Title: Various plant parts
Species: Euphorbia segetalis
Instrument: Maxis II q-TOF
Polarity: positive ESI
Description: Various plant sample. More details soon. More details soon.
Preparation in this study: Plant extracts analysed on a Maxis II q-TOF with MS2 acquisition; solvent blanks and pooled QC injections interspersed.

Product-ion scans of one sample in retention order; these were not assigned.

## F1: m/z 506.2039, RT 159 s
peakList = [(83.0481, 5), (131.0494, 15), (133.0638, 7), (137.0573, 14), (147.0441, 17), (157.1030, 5), (161.0595, 100), (162.0655, 13), (163.0759, 51), (175.0369, 5), (179.0704, 69), (180.0748, 5), (199.0744, 31), (207.0646, 20), (221.0820, 49), (222.0936, 5), (259.0961, 17), (265.1596, 6), (267.0922, 5), (283.1693, 5), (291.1008, 42), (293.1569, 13), (311.1636, 31), (311.2101, 6), (323.1280, 94), (323.1723, 5), (324.1315, 8), (329.1778, 18), (351.1256, 24), (383.1501, 93), (384.1583, 11), (389.1973, 6), (429.1604, 12), (443.1766, 9), (453.3368, 10), (488.3421, 5)]

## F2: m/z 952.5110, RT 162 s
peakList = [(79.0549, 68), (93.0683, 68), (95.0494, 61), (95.0848, 46), (105.0679, 50), (107.0893, 46), (119.0843, 47), (121.0979, 51), (123.0455, 51), (131.0833, 49), (137.0952, 47), (147.0808, 50), (147.1138, 95), (157.0996, 56), (159.1176, 37), (163.1120, 52), (169.1024, 50), (197.1323, 40), (199.1304, 41), (213.1263, 40), (215.1432, 50), (227.1346, 44), (229.1556, 86), (233.1529, 68), (241.1436, 89), (255.1776, 38), (257.1339, 44), (257.1877, 40), (271.1645, 59), (273.1797, 53), (289.1781, 38), (295.1720, 67), (383.1457, 100), (433.2232, 45), (457.0978, 39), (952.5106, 81)]

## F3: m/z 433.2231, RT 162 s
peakList = [(119.0824, 18), (123.0842, 13), (135.0793, 16), (137.0579, 13), (147.0770, 13), (161.0945, 15), (171.1146, 19), (175.1098, 11), (187.1472, 15), (189.0873, 18), (197.1295, 11), (211.1133, 15), (215.1440, 13), (225.1656, 12), (227.1046, 15), (227.1392, 16), (229.1484, 13), (243.1753, 14), (253.1612, 25), (257.1195, 24), (257.1566, 19), (267.1715, 20), (271.1305, 15), (271.1653, 18), (277.1518, 14), (285.1870, 66), (286.1859, 15), (291.0966, 14), (295.1674, 34), (313.1805, 100), (314.1802, 17), (323.1310, 32), (324.1302, 13), (331.1886, 32), (416.3192, 12), (433.2245, 27)]

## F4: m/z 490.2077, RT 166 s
peakList = [(95.0901, 2), (107.0834, 3), (119.0859, 2), (127.0398, 2), (131.0522, 2), (135.1162, 2), (143.0869, 2), (149.0978, 1), (161.0593, 3), (161.1273, 2), (167.0695, 32), (191.0705, 28), (192.0694, 2), (199.0741, 11), (205.1182, 1), (209.0781, 1), (231.1744, 2), (261.0872, 2), (267.1790, 2), (289.0922, 3), (299.1552, 2), (311.1633, 2), (321.1114, 31), (321.1556, 2), (322.1180, 7), (328.1898, 2), (353.1400, 100), (353.1873, 3), (354.1427, 13), (381.1350, 6), (413.1601, 59), (413.2159, 3), (414.1638, 9), (421.2621, 4), (455.2560, 2), (471.3534, 3)]

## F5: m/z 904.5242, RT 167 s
peakList = [(95.0446, 33), (109.1005, 56), (119.0830, 40), (131.0811, 62), (135.1158, 33), (147.0811, 48), (149.0965, 50), (155.0920, 34), (161.0580, 43), (171.1210, 34), (173.0919, 50), (175.1097, 38), (177.1237, 41), (227.1252, 35), (229.1416, 71), (233.1490, 56), (241.1439, 100), (249.1514, 36), (255.1689, 41), (273.1833, 98), (285.1152, 48), (285.1802, 37), (289.1886, 45), (291.1899, 43), (292.2004, 59), (297.1789, 32), (307.1894, 48), (323.1290, 37), (337.2334, 38), (341.2002, 32), (347.2158, 33), (395.2477, 45), (431.2203, 44), (461.3029, 35), (463.2956, 45), (557.3431, 36)]

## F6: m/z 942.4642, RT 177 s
peakList = [(105.0331, 10), (173.0953, 15), (183.0660, 2), (185.0934, 6), (229.1419, 1), (263.1422, 4), (264.1469, 3), (273.1244, 2), (291.1379, 15), (292.1407, 3), (305.0966, 2), (309.1495, 11), (310.1540, 3), (315.1926, 5), (321.1545, 3), (327.1573, 2), (333.1462, 3), (333.2030, 1), (351.1599, 14), (352.1572, 2), (369.1696, 10), (370.1725, 1), (393.1696, 2), (411.1839, 9), (413.1783, 4), (453.1921, 2), (471.2046, 4), (473.1956, 2), (489.2025, 2), (491.2150, 2), (515.2102, 2), (533.2131, 4), (593.2390, 100), (594.2446, 20), (611.2503, 14), (612.2488, 3)]

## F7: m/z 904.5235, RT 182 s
peakList = [(79.0539, 62), (83.0472, 46), (91.0548, 45), (95.0851, 45), (119.0862, 52), (121.1034, 52), (131.0866, 69), (147.1145, 55), (161.0579, 41), (171.1187, 48), (173.1330, 38), (177.1291, 37), (223.1414, 46), (229.1375, 70), (233.1541, 55), (241.1426, 75), (249.1863, 38), (255.1620, 54), (257.1854, 38), (271.1620, 38), (273.1945, 100), (285.1176, 43), (289.1848, 51), (291.1440, 37), (291.1933, 66), (324.1311, 35), (347.2191, 81), (353.2465, 38), (373.1870, 37), (383.1499, 47), (489.3056, 36), (501.3242, 39), (519.3456, 47), (545.3407, 35), (559.3590, 37), (904.5138, 56)]

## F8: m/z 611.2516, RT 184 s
peakList = [(105.0336, 44), (121.0648, 3), (137.0601, 6), (173.0964, 58), (174.1017, 5), (185.0971, 31), (187.1109, 5), (201.0910, 4), (213.0924, 8), (223.1097, 4), (249.1286, 4), (263.1443, 34), (264.1491, 4), (273.1302, 12), (279.1418, 5), (281.1557, 20), (291.1399, 100), (292.1440, 13), (309.1502, 81), (310.1530, 9), (321.1461, 4), (323.1638, 11), (327.1614, 8), (333.1510, 15), (351.1625, 36), (352.1598, 4), (369.1723, 27), (370.1723, 3), (393.1706, 4), (411.1830, 9), (413.1760, 9), (471.2015, 3), (473.2001, 5), (533.2200, 5), (593.2414, 19), (594.2417, 3)]

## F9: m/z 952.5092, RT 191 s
peakList = [(79.0560, 37), (81.0329, 29), (97.0638, 29), (105.0680, 37), (107.0487, 51), (109.1005, 61), (119.0839, 58), (121.1008, 39), (125.0953, 33), (131.0829, 56), (133.1035, 56), (135.0799, 54), (135.1180, 69), (137.0947, 36), (145.1001, 40), (155.1028, 35), (157.0987, 37), (159.1150, 43), (171.1196, 30), (173.0446, 33), (177.0892, 32), (185.1344, 41), (197.1387, 29), (199.1297, 32), (227.1269, 33), (229.1427, 83), (233.1519, 39), (239.1235, 31), (241.1398, 62), (255.1608, 49), (267.1752, 33), (269.1728, 43), (273.1887, 33), (301.1637, 29), (323.1922, 33), (952.5070, 100)]

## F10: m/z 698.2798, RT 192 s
peakList = [(88.0764, 9), (131.0493, 20), (137.0595, 15), (147.0472, 4), (151.0751, 6), (155.0812, 5), (161.0587, 57), (163.0762, 51), (164.0777, 5), (177.0569, 7), (179.0712, 27), (181.1197, 5), (199.0754, 56), (221.0809, 7), (253.0876, 6), (285.1105, 16), (289.0829, 5), (297.1125, 5), (313.1803, 5), (321.1123, 100), (322.1159, 30), (323.1286, 12), (337.1017, 10), (339.1242, 13), (359.1234, 5), (381.1371, 41), (382.1438, 17), (442.1642, 10), (451.1570, 13), (483.1766, 28), (484.1776, 6), (501.1909, 5), (543.1951, 20), (544.2000, 5), (603.2301, 20), (621.2241, 13)]

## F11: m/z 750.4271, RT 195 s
peakList = [(79.0539, 4), (105.0705, 5), (109.1014, 13), (119.0841, 6), (131.0894, 5), (137.0966, 8), (153.0900, 4), (155.1044, 19), (171.1096, 4), (173.0445, 7), (173.1185, 15), (227.1284, 7), (229.1426, 100), (230.1492, 10), (239.1254, 4), (241.1425, 16), (255.1651, 4), (269.1780, 7), (273.1850, 15), (281.1645, 4), (289.1766, 4), (291.1958, 4), (307.1890, 7), (347.2230, 6), (365.2348, 5), (373.1824, 4), (383.2449, 22), (395.2410, 18), (423.2731, 18), (429.1896, 4), (461.2912, 5), (501.3207, 9), (503.3371, 8), (519.3331, 9), (672.2771, 10), (750.4270, 22)]

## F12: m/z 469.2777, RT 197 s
peakList = [(79.0542, 44), (81.0701, 47), (85.0310, 45), (91.0404, 74), (93.0695, 42), (95.0837, 43), (97.0308, 57), (107.0844, 45), (109.1009, 94), (111.0796, 67), (119.0841, 36), (127.0394, 54), (131.0867, 64), (135.0789, 39), (137.0957, 43), (145.0525, 39), (145.0990, 54), (147.1201, 36), (149.0935, 36), (157.1058, 47), (159.1154, 56), (163.0633, 36), (165.0936, 40), (193.1209, 44), (213.1238, 34), (227.1299, 36), (229.1436, 100), (241.1407, 47), (245.1716, 44), (245.1856, 44), (255.1652, 61), (267.1608, 50), (291.2037, 35), (313.1846, 36), (451.2823, 49), (469.2831, 46)]
